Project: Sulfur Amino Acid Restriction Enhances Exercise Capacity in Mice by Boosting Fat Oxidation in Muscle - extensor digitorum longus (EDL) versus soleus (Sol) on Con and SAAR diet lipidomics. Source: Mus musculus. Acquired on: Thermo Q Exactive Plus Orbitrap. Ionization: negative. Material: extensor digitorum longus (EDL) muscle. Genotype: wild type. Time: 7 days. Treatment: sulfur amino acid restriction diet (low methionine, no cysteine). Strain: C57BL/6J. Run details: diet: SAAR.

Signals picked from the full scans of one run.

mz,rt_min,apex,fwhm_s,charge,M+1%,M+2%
541.101,8.38,4.8e4,7,1,42,49
307.229,8.38,2.4e4,28,-,-,-
455.267,8.38,2.2e4,16,-,-,-
557.320,8.38,2.1e4,7,-,-,-
514.325,8.38,1.6e4,113,-,-,-
357.157,8.38,1.6e4,67,-,-,-
412.162,8.38,1.6e4,113,-,-,-
507.296,8.38,1.5e4,6,-,-,-
401.182,8.38,1.3e4,9,-,-,-
273.171,8.38,1.3e4,22,-,-,-
568.120,8.41,6.3e4,7,1,45,25
524.112,8.41,4.7e4,7,-,-,-
501.087,8.41,4.5e4,9,-,-,-
365.237,8.41,4.3e4,15,-,-,-
277.166,8.41,2.7e4,7,-,-,-
487.113,8.41,2.4e4,6,-,-,-
413.328,8.41,2.2e4,15,-,-,-
791.381,8.41,2.2e4,10,-,-,-
403.262,8.41,2.1e4,12,-,-,-
567.123,8.41,1.6e4,6,-,-,-
227.022,8.41,1.5e4,7,-,-,-
271.835,8.41,1.2e4,33,-,-,-
321.174,8.41,1.1e4,15,-,-,-
521.134,8.43,4.7e4,9,1,36,-
337.275,8.43,4.3e4,13,-,-,-
427.343,8.43,2.5e4,18,-,-,-
411.349,8.43,2.1e4,10,-,-,-
221.082,8.43,1.5e4,86,-,-,-
429.334,8.43,1.4e4,7,-,-,-
401.219,8.43,1.4e4,68,-,-,-
548.417,8.46,2.9e4,9,-,-,-
435.297,8.46,2.9e4,9,-,-,-
960.547,8.46,2.7e4,41,1,62,-
453.359,8.46,1.5e4,16,-,-,-
245.984,8.46,1.4e4,16,-,-,-
409.297,8.46,1.2e4,15,-,-,-
235.171,8.48,8.2e4,12,-,-,-
399.276,8.48,6.0e4,19,-,-,-
297.171,8.48,2.1e4,12,-,-,-
441.359,8.48,1.6e4,17,-,-,-
222.843,8.48,1.1e4,23,-,-,-
395.263,8.48,9.8e3,11,-,-,-
433.281,8.51,3.0e4,16,-,-,-
426.323,8.51,2.3e4,28,-,-,-
775.622,8.53,5.5e4,14,1,59,-
345.208,8.53,2.6e4,11,-,-,-
409.263,8.53,2.5e4,11,-,-,-
430.054,8.53,2.4e4,59,-,-,-
432.051,8.53,2.4e4,46,-,-,-
421.294,8.53,2.2e4,14,-,-,-
752.581,8.53,1.6e4,8,-,-,-
329.213,8.53,1.4e4,10,-,-,-
851.439,8.53,1.2e4,6,-,-,-
257.240,8.53,1.2e4,32,-,-,-
778.597,8.56,2.5e4,11,-,-,-
687.412,8.56,1.1e4,6,-,-,-
269.352,8.56,1.0e4,6,-,-,-
420.289,8.58,4.0e4,14,-,-,-
305.176,8.58,3.5e4,12,-,-,-
314.221,8.58,1.3e4,50,-,-,-
704.964,8.58,1.2e4,61,-,-,-
229.072,8.58,1.1e4,27,-,-,-
351.255,8.58,1.0e4,15,-,-,-
369.302,8.61,1.1e5,11,1,25,-
321.244,8.61,4.2e4,12,-,-,-
422.286,8.61,1.3e4,8,-,-,-
387.167,8.61,1.0e4,21,-,-,-
297.048,8.61,9.6e3,11,-,-,-
264.161,8.63,1.0e5,18,-,-,-
291.197,8.63,1.8e4,17,-,-,-
451.307,8.63,1.1e4,11,-,-,-
495.217,8.63,1.0e4,14,-,-,-
505.116,8.63,9.4e3,12,-,-,-
409.333,8.66,5.1e4,12,1,24,-
279.124,8.66,1.1e4,14,-,-,-
205.160,8.68,5.3e4,21,-,-,-
534.381,8.68,2.6e4,9,-,-,-
223.021,8.68,1.9e4,24,-,-,-
483.297,8.68,1.6e4,21,-,-,-
355.323,8.68,1.6e4,9,-,-,-
373.011,8.68,1.4e4,76,-,-,-
401.241,8.68,1.2e4,18,-,-,-
402.323,8.71,4.5e4,9,1,24,-
478.294,8.71,3.7e4,9,-,-,-
688.968,8.71,2.6e4,111,-,-,-
538.352,8.71,2.1e4,6,-,-,-
650.950,8.71,1.8e4,96,-,-,-
540.368,8.71,1.6e4,8,-,-,-
333.244,8.71,1.2e4,8,-,-,-
312.885,8.71,1.2e4,8,-,-,-
342.274,8.71,9.9e3,8,-,-,-
353.307,8.73,8.1e4,11,1,22,-
276.161,8.73,2.0e4,9,-,-,-
381.302,8.73,1.2e4,14,-,-,-
295.191,8.73,1.2e4,17,-,-,-
424.178,8.73,1.1e4,23,-,-,-
243.180,8.73,1.0e4,8,-,-,-
568.363,8.76,2.9e4,9,-,-,-
497.386,8.76,2.3e4,18,-,-,-
333.221,8.76,2.2e4,15,-,-,-
278.177,8.76,2.1e4,30,-,-,-
329.213,8.76,1.8e4,14,-,-,-
304.935,8.76,1.5e4,70,-,-,-
223.171,8.76,1.3e4,29,-,-,-
249.114,8.76,1.0e4,20,-,-,-
383.317,8.78,4.1e4,11,-,-,-
313.203,8.78,1.2e4,45,-,-,-
385.297,8.78,1.0e4,12,-,-,-
351.216,8.81,5.8e4,12,-,-,-
391.253,8.81,4.1e4,11,-,-,-
486.381,8.81,3.3e4,11,-,-,-
467.375,8.81,2.7e4,20,-,-,-
432.051,8.81,2.1e4,11,-,-,-
692.960,8.81,2.0e4,110,-,-,-
458.086,8.81,1.9e4,60,-,-,-
319.192,8.81,1.8e4,12,-,-,-
429.287,8.81,1.7e4,12,-,-,-
460.083,8.81,1.6e4,63,-,-,-
385.187,8.81,1.3e4,21,-,-,-
469.391,8.81,1.2e4,9,-,-,-
557.334,8.81,1.1e4,8,-,-,-
490.995,8.81,1.1e4,35,-,-,-
219.103,8.81,9.6e3,21,-,-,-
430.054,8.83,3.0e4,9,-,-,-
377.234,8.83,2.7e4,11,-,-,-
225.223,8.83,2.2e4,9,-,-,-
200.174,8.83,2.0e4,11,-,-,-
327.291,8.83,1.3e4,21,-,-,-
245.984,8.83,1.1e4,23,-,-,-
386.092,8.86,3.1e4,12,-,-,-
388.089,8.86,1.2e4,8,-,-,-
721.029,8.86,1.0e4,8,-,-,-
436.284,8.89,6.6e4,11,1,26,-
426.323,8.89,1.5e4,14,-,-,-
439.380,8.89,1.4e4,8,-,-,-
646.955,8.89,1.3e4,56,-,-,-
843.595,8.89,1.0e4,21,-,-,-
504.267,8.91,3.6e4,9,-,-,-
567.263,8.91,1.8e4,12,-,-,-
755.654,8.91,1.6e4,9,-,-,-
427.307,8.91,1.4e4,30,-,-,-
459.296,8.91,1.2e4,36,-,-,-
753.577,8.91,1.2e4,9,-,-,-
254.961,8.91,9.7e3,20,-,-,-
388.156,8.94,4.3e4,15,1,29,-
435.312,8.94,1.7e4,21,-,-,-
312.255,8.94,1.4e4,9,-,-,-
347.172,8.94,1.1e4,26,-,-,-
291.197,8.96,1.4e4,6,-,-,-
777.629,8.96,1.3e4,18,-,-,-
309.280,8.99,2.0e4,12,-,-,-
207.066,8.99,1.2e4,47,-,-,-
249.186,8.99,1.2e4,26,-,-,-
478.217,8.99,1.1e4,21,-,-,-
447.065,9.01,7.3e4,9,1,43,25
323.260,9.01,3.5e4,23,-,-,-
225.008,9.01,2.2e4,10,-,-,-
397.333,9.01,1.6e4,18,-,-,-
339.146,9.01,1.2e4,24,-,-,-
292.062,9.01,1.2e4,12,-,-,-
401.241,9.01,1.1e4,9,-,-,-
454.173,9.01,1.1e4,32,-,-,-
301.864,9.01,9.7e3,26,-,-,-
267.161,9.01,9.2e3,15,-,-,-
241.057,9.04,1.0e5,9,-,-,-
642.139,9.04,8.8e4,9,1,49,34
314.078,9.04,7.0e4,9,-,-,-
298.046,9.04,4.8e4,9,-,-,-
581.141,9.04,4.4e4,9,1,58,42
315.075,9.04,4.4e4,9,-,-,-
355.286,9.04,3.8e4,21,-,-,-
615.120,9.04,3.6e4,9,1,58,60
641.142,9.04,2.6e4,9,-,-,-
661.997,9.04,1.9e4,6,-,-,-
660.000,9.04,1.5e4,6,-,-,-
295.119,9.04,1.2e4,39,-,-,-
401.182,9.04,1.2e4,27,-,-,-
595.154,9.06,4.8e4,9,1,43,-
299.044,9.06,3.6e4,7,-,-,-
488.287,9.06,3.0e4,16,-,-,-
685.397,9.06,2.9e4,7,-,-,-
367.322,9.06,2.4e4,15,-,-,-
333.208,9.06,1.9e4,10,-,-,-
396.093,9.06,1.8e4,9,-,-,-
429.334,9.06,1.4e4,60,-,-,-
463.266,9.06,1.3e4,9,-,-,-
208.098,9.06,1.2e4,73,-,-,-
265.108,9.06,9.6e3,31,-,-,-
411.312,9.06,9.3e3,12,-,-,-
461.268,9.09,4.5e4,15,-,-,-
353.232,9.09,3.1e4,10,-,-,-
425.292,9.09,1.9e4,24,-,-,-
675.990,9.09,1.9e4,99,-,-,-
243.180,9.09,1.3e4,15,-,-,-
462.300,9.11,4.9e4,9,1,27,-
449.326,9.11,1.8e4,15,-,-,-
317.125,9.11,1.3e4,30,-,-,-
240.871,9.11,1.2e4,82,-,-,-
615.298,9.14,1.2e4,34,-,-,-
415.198,9.14,1.2e4,48,-,-,-
